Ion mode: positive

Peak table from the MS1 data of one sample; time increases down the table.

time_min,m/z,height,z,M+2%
16.46,645.551,3.8e1,-,-
16.46,690.618,3.5e1,-,-
16.46,556.534,3.4e1,-,-
16.46,714.627,2.8e1,-,-
16.46,558.467,2.3e1,-,-
16.46,528.511,2.2e1,-,-
16.46,513.487,1.5e1,-,-
16.46,592.537,8.6e1,-,-
16.46,604.536,8.4e1,-,-
16.46,574.494,4.2e1,-,-
16.46,534.469,3.7e1,-,-
16.46,215.124,3.0e1,-,-
16.46,139.991,2.3e1,-,-
16.46,667.661,1.6e1,-,-
16.47,648.584,6.7e1,-,-
16.47,595.540,4.3e1,-,-
16.47,532.448,2.9e1,-,-
16.47,573.471,2.4e1,-,-
16.48,524.479,5.2e1,-,-
16.48,635.567,4.5e1,-,-
16.48,217.103,1.8e1,-,-
16.49,622.575,8.1e1,1,-
16.49,582.540,6.2e1,-,-
16.49,568.532,6.1e1,-,-
16.49,676.612,4.6e1,-,-
16.49,603.509,4.2e1,-,-
16.49,565.503,4.1e1,-,-
16.49,690.634,4.0e1,-,-
16.49,647.571,3.4e1,-,-
16.49,633.570,3.2e1,-,-
16.49,726.620,1.7e1,-,-
16.50,581.541,4.3e1,-,-
16.50,684.594,3.1e1,-,-
16.50,671.575,2.4e1,-,-
16.50,102.088,2.4e1,-,-
16.50,627.508,2.3e1,-,-
16.50,555.517,2.0e1,-,-
16.50,391.259,2.0e1,-,-
16.50,673.400,1.7e1,-,-
16.51,582.551,6.8e1,-,-
16.51,644.565,5.9e1,-,-
16.51,576.499,5.1e1,-,-
16.51,601.495,4.2e1,-,-
16.51,672.585,4.1e1,-,-
16.51,628.530,3.6e1,-,-
16.51,754.638,1.7e1,-,-
16.52,566.529,6.9e1,-,-
16.52,564.510,6.8e1,-,-
16.52,590.519,6.4e1,-,-
16.52,562.485,4.9e1,-,-
16.52,660.596,4.7e1,-,-
16.52,696.592,3.1e1,1,-
16.52,537.480,2.7e1,-,-
16.52,643.553,2.5e1,-,-
16.52,597.569,2.5e1,-,-
16.52,528.504,2.2e1,-,-
16.53,538.488,6.6e1,-,-
16.53,650.596,6.6e1,-,-
16.53,591.518,4.8e1,-,-
16.53,325.313,4.7e1,-,-
16.53,273.158,4.5e1,-,-
16.53,635.585,4.3e1,-,-
16.53,555.527,2.8e1,-,-
16.53,641.531,2.5e1,-,-
16.53,585.449,2.3e1,-,-
16.53,514.495,2.0e1,-,-
16.54,552.506,6.0e1,-,-
16.54,692.643,4.5e1,-,-
16.54,556.528,3.7e1,-,-
16.54,184.983,1.6e1,-,-
16.54,406.311,1.6e1,-,-
16.55,664.617,5.8e1,-,-
16.55,704.637,3.6e1,-,-
16.55,663.593,3.3e1,-,-
16.55,684.582,3.1e1,-,-
16.55,399.280,1.6e1,-,-
16.56,646.569,6.8e1,-,-
16.56,576.508,6.0e1,-,-
16.56,554.516,5.7e1,-,-
16.56,507.431,1.7e1,-,-
16.56,257.131,1.5e1,-,-
16.57,592.534,7.9e1,-,-
16.57,660.583,5.0e1,-,-
16.57,658.576,4.7e1,-,-
16.57,675.612,2.9e1,-,-
16.57,547.457,2.8e1,-,-
16.57,102.132,2.8e1,-,-
16.57,732.666,2.3e1,-,-
16.57,662.603,5.3e1,-,-
16.57,674.594,5.2e1,-,-
16.57,593.534,5.0e1,-,-
16.57,577.499,3.3e1,-,-
16.57,583.547,3.2e1,-,-
16.58,529.363,3.3e1,-,-
16.58,158.963,3.0e1,-,-
16.58,570.446,2.3e1,-,-
16.58,170.094,1.6e1,-,-
16.59,650.611,6.6e1,-,-
16.59,648.593,6.3e1,-,-
16.59,568.526,5.8e1,-,-
16.59,534.452,3.0e1,-,-
16.59,671.558,2.7e1,-,-
16.59,533.458,1.9e1,-,-
16.59,584.384,1.7e1,-,-
16.59,519.437,1.6e1,-,-
16.60,606.545,8.5e1,-,-
16.60,553.514,3.2e1,-,-
16.60,546.460,2.9e1,-,-
16.60,427.261,2.0e1,-,-
16.61,144.984,6.3e1,-,-
16.61,644.572,5.2e1,-,-
16.61,548.467,4.8e1,-,-
16.61,688.612,4.6e1,-,-
16.61,510.468,3.1e1,-,-
16.61,129.986,2.4e1,-,-
16.61,715.602,1.9e1,-,-
16.61,399.290,1.7e1,-,-
16.61,103.959,1.5e1,-,-
16.62,550.483,5.4e1,-,-
16.62,676.609,4.5e1,-,-
16.62,642.540,4.5e1,-,-
16.62,686.592,4.3e1,-,-
16.62,567.530,4.1e1,-,-
16.62,688.601,4.1e1,-,-
16.62,619.547,3.8e1,-,-
16.62,485.337,3.5e1,-,-
16.62,542.524,2.5e1,-,-
16.62,572.483,2.2e1,-,-
16.62,443.321,1.8e1,-,-
16.63,594.548,7.9e1,-,-
16.63,604.534,6.8e1,1,-
16.63,273.155,3.7e1,-,-
16.63,498.464,2.3e1,-,-
16.63,627.514,2.2e1,-,-
16.63,603.518,3.1e1,-,-
16.63,146.984,2.9e1,-,-
16.63,677.622,2.9e1,-,-
16.63,338.324,2.8e1,-,-
16.63,798.609,2.2e1,-,-
16.63,558.460,1.9e1,-,-
16.64,144.987,5.3e1,-,-
16.64,732.655,3.1e1,-,-
16.64,586.483,2.8e1,-,-
16.64,691.651,2.1e1,-,-
16.65,602.506,5.1e1,-,-
16.65,436.327,4.2e1,-,-
16.65,555.538,2.7e1,-,-
16.66,167.033,4.5e1,-,-
16.66,607.559,4.1e1,-,-
16.66,436.316,3.3e1,-,-
16.66,525.491,2.1e1,-,-
16.66,521.445,1.7e1,-,-
16.67,648.597,5.7e1,-,-
16.67,595.555,4.8e1,-,-
16.67,146.980,2.9e1,-,-
16.67,687.592,2.7e1,-,-
16.67,528.522,2.7e1,-,-
16.67,698.596,2.6e1,-,-
16.67,509.458,1.6e1,-,-
16.68,783.507,5.4e1,-,-
16.68,554.527,4.7e1,-,-
16.68,536.483,4.6e1,-,-
16.68,619.537,4.5e1,-,-
16.68,534.457,3.8e1,-,-
16.68,229.133,3.5e1,-,-
16.68,574.484,3.2e1,-,-
16.68,182.190,2.8e1,-,-
16.68,644.556,6.0e1,-,-
16.68,609.562,4.6e1,-,-
16.68,598.570,2.4e1,-,-
16.68,466.402,1.5e1,-,-
16.69,618.539,6.7e1,-,-
16.69,568.531,6.1e1,-,-
16.69,602.523,4.9e1,-,-
16.69,635.580,4.4e1,-,-
16.69,672.596,3.4e1,-,-
16.69,508.449,3.1e1,-,-
16.69,797.587,2.6e1,-,-
16.69,653.631,2.3e1,-,-
16.69,626.603,1.9e1,-,-
16.70,678.623,5.1e1,-,-
16.70,591.512,4.0e1,-,-
16.70,430.886,1.9e1,-,-
16.71,638.606,7.1e1,-,-
16.71,596.556,6.3e1,-,-
16.71,568.545,5.5e1,-,-
16.71,615.508,3.1e1,-,-
16.71,629.529,3.0e1,-,-
16.72,265.956,5.5e1,-,-
16.72,607.549,5.2e1,-,-
16.72,647.576,4.1e1,-,-
16.72,229.132,3.2e1,-,-
16.72,641.532,3.0e1,-,-
16.72,498.474,2.6e1,-,-
16.72,657.548,2.5e1,-,-
16.73,578.520,6.5e1,-,-
16.73,536.477,5.0e1,-,-
16.73,623.570,4.4e1,-,-
16.73,636.587,6.7e1,1,-
16.73,650.600,6.2e1,-,-
16.73,664.608,5.6e1,-,-
16.73,595.543,5.2e1,-,-
16.73,660.576,5.1e1,-,-
16.73,633.561,3.7e1,-,-
16.73,575.488,2.7e1,-,-
16.73,521.435,1.9e1,-,-
16.74,624.585,6.0e1,-,-
16.74,718.629,4.3e1,-,-
16.74,146.982,3.7e1,-,-
16.74,673.583,2.4e1,-,-
16.74,217.101,1.5e1,-,-
16.75,618.546,7.6e1,-,-
16.75,590.516,6.0e1,-,-
16.75,676.611,4.6e1,-,-
16.75,686.608,4.0e1,-,-
16.75,586.488,2.4e1,-,-
16.75,587.481,2.3e1,-,-
16.75,511.462,2.2e1,-,-
16.76,606.548,7.9e1,-,-
16.76,645.557,3.2e1,-,-
16.77,552.504,6.5e1,-,-
16.77,619.542,5.0e1,-,-
16.77,658.573,4.8e1,-,-
16.77,603.518,3.5e1,-,-
16.77,732.645,2.8e1,-,-
16.77,559.060,2.8e1,-,-
16.77,301.135,1.9e1,-,-
16.78,557.048,6.4e1,-,-
16.78,520.104,5.4e1,-,-
16.78,690.624,5.2e1,-,-
16.78,496.450,3.6e1,-,-
16.78,569.530,3.5e1,-,-
16.78,600.515,3.4e1,-,-
16.78,503.079,3.3e1,-,-
16.78,798.599,2.0e1,-,-
16.78,509.452,1.7e1,-,-
16.79,564.507,7.1e1,-,-
16.79,564.157,6.8e1,-,-
16.79,391.264,6.1e1,-,-
16.79,617.519,3.6e1,-,-
16.79,580.146,3.1e1,-,-
16.79,158.965,3.1e1,-,-
16.79,558.060,3.0e1,-,-
16.79,547.452,3.0e1,-,-
16.79,512.470,2.9e1,-,-
16.79,700.612,2.4e1,-,-
16.79,671.564,2.1e1,-,-
16.79,689.626,1.7e1,-,-
16.79,265.953,5.4e1,-,-
16.79,674.597,5.2e1,-,-
16.79,526.500,4.1e1,-,-
16.79,654.578,3.8e1,-,-
16.79,521.099,3.4e1,-,-
16.80,620.554,8.0e1,-,-
16.80,545.072,5.8e1,-,-
16.80,588.496,4.7e1,-,-
16.80,609.558,4.4e1,-,-
16.80,765.410,3.5e1,-,-
16.80,621.376,2.6e1,-,-
16.81,650.604,5.7e1,-,-
16.81,579.519,5.5e1,-,-
16.81,706.646,4.3e1,-,-
16.81,614.509,3.8e1,-,-
16.81,686.601,3.5e1,-,-
16.81,304.960,2.0e1,-,-
16.81,392.279,1.6e1,-,-
16.82,646.572,5.8e1,-,-
16.82,554.511,4.5e1,-,-
16.82,797.592,3.0e1,-,-
16.82,558.462,2.0e1,-,-
16.82,639.481,1.5e1,-,-
16.83,564.496,6.0e1,-,-
16.83,662.608,5.1e1,-,-
16.83,565.499,4.5e1,-,-
16.83,524.473,4.2e1,-,-
16.83,441.275,3.7e1,-,-
16.83,508.451,2.7e1,-,-
16.83,570.427,2.3e1,-,-
16.83,599.467,2.2e1,-,-
16.84,550.494,5.8e1,-,-
16.84,607.531,4.9e1,-,-
16.84,658.564,4.5e1,-,-
16.84,591.509,4.3e1,-,-
16.84,673.594,3.2e1,-,-
16.84,546.454,3.0e1,-,-
16.84,542.528,2.7e1,-,-
16.84,556.534,2.4e1,-,-
16.84,149.023,1.8e1,-,-
16.84,588.506,5.3e1,-,-
16.84,553.511,3.9e1,-,-
16.84,577.496,3.7e1,-,-
16.84,539.499,3.6e1,-,-
16.84,405.278,1.6e1,-,-
16.85,660.588,7.7e1,-,-
16.85,604.523,5.9e1,-,-
16.85,273.158,4.4e1,-,-
16.85,581.538,4.3e1,-,-
16.85,427.268,4.2e1,-,-
16.85,586.487,3.0e1,-,-
16.85,182.186,2.4e1,-,-
16.85,708.684,2.4e1,-,-
16.85,675.626,2.1e1,-,-
16.86,646.580,7.2e1,-,-
16.86,652.616,5.4e1,-,-
16.86,688.605,4.8e1,-,-
16.86,589.481,4.7e1,-,-
16.86,562.488,4.7e1,-,-
16.86,103.961,1.8e1,-,-
16.87,662.597,7.1e1,-,-
16.87,226.946,5.7e1,-,-
16.87,702.626,4.1e1,-,-
16.87,600.496,4.1e1,-,-
16.87,129.990,3.5e1,-,-
16.87,186.143,2.1e1,-,-
16.87,495.436,1.5e1,-,-
16.88,582.545,6.8e1,-,-
16.88,630.542,6.1e1,-,-
16.88,642.543,4.3e1,-,-
16.88,393.276,4.3e1,-,-
16.88,574.480,4.2e1,-,-
16.88,637.587,4.1e1,-,-
16.88,700.616,3.9e1,-,-
16.88,158.967,3.6e1,-,-
16.88,589.500,3.5e1,-,-
16.88,738.631,1.5e1,-,-
16.89,650.589,7.4e1,-,-
16.89,604.534,6.9e1,-,-
16.89,632.547,6.7e1,-,-
16.89,638.597,5.7e1,-,-
16.89,603.518,5.1e1,-,-
16.89,593.528,5.1e1,-,-
16.89,391.263,4.8e1,-,-
16.89,532.416,3.2e1,-,-
16.90,564.506,6.4e1,-,-
16.90,654.567,4.5e1,-,-
16.90,670.565,4.3e1,-,-
16.90,577.509,4.0e1,-,-
16.90,549.469,2.8e1,-,-
16.90,528.501,1.8e1,-,-
16.90,590.522,6.0e1,-,-
16.90,661.581,3.9e1,-,-
16.90,686.607,3.6e1,-,-
16.90,496.456,2.4e1,-,-
16.90,559.450,2.3e1,-,-
16.90,612.591,2.1e1,-,-
16.91,623.581,4.1e1,-,-
16.91,524.479,3.8e1,-,-
16.91,102.132,3.6e1,-,-
16.91,508.440,3.4e1,-,-
16.91,709.624,2.1e1,-,-
16.92,596.551,6.6e1,-,-
16.92,536.130,5.5e1,-,-
16.92,579.513,5.3e1,-,-
16.92,692.633,5.0e1,-,-
16.92,690.620,4.8e1,-,-
16.92,567.520,4.5e1,-,-
16.92,229.134,4.1e1,-,-
16.92,589.486,4.0e1,-,-
16.92,522.462,3.5e1,-,-
16.92,510.463,3.3e1,-,-
16.92,573.468,3.2e1,-,-
16.92,797.600,2.9e1,-,-
16.92,535.466,2.1e1,-,-
16.92,705.648,2.1e1,-,-
16.93,538.494,6.8e1,-,-
16.93,633.556,5.1e1,-,-
16.93,614.508,4.7e1,-,-
16.93,645.552,4.5e1,-,-
16.93,666.638,4.3e1,-,-
16.93,526.494,4.3e1,-,-
16.93,615.513,3.4e1,-,-
16.93,577.487,3.3e1,-,-
16.93,659.565,3.2e1,-,-
16.93,629.526,3.0e1,-,-
16.93,421.300,2.0e1,-,-
16.93,469.887,1.8e1,-,-
16.94,582.552,7.2e1,-,-
16.94,576.497,6.1e1,-,-
16.94,728.630,2.4e1,-,-
16.94,598.572,2.3e1,-,-
16.94,717.634,1.8e1,-,-
16.95,265.954,5.2e1,-,-
16.95,554.517,5.0e1,-,-
16.95,508.451,3.7e1,-,-
16.95,563.498,3.1e1,-,-
16.95,185.111,1.6e1,-,-
16.95,552.507,4.8e1,-,-
16.95,520.439,2.4e1,-,-
16.96,506.433,1.9e1,-,-
16.97,952.501,3.5e1,-,-
16.99,613.447,7.7e1,-,-
16.99,267.169,3.9e1,-,-
16.99,651.600,3.3e1,-,-
16.99,431.294,3.2e1,-,-
17.00,392.289,5.1e1,-,-
17.00,212.195,4.4e1,-,-
17.00,342.400,4.3e1,-,-
17.00,304.292,3.3e1,-,-
17.00,375.283,2.2e1,-,-
17.00,191.144,1.6e1,-,-
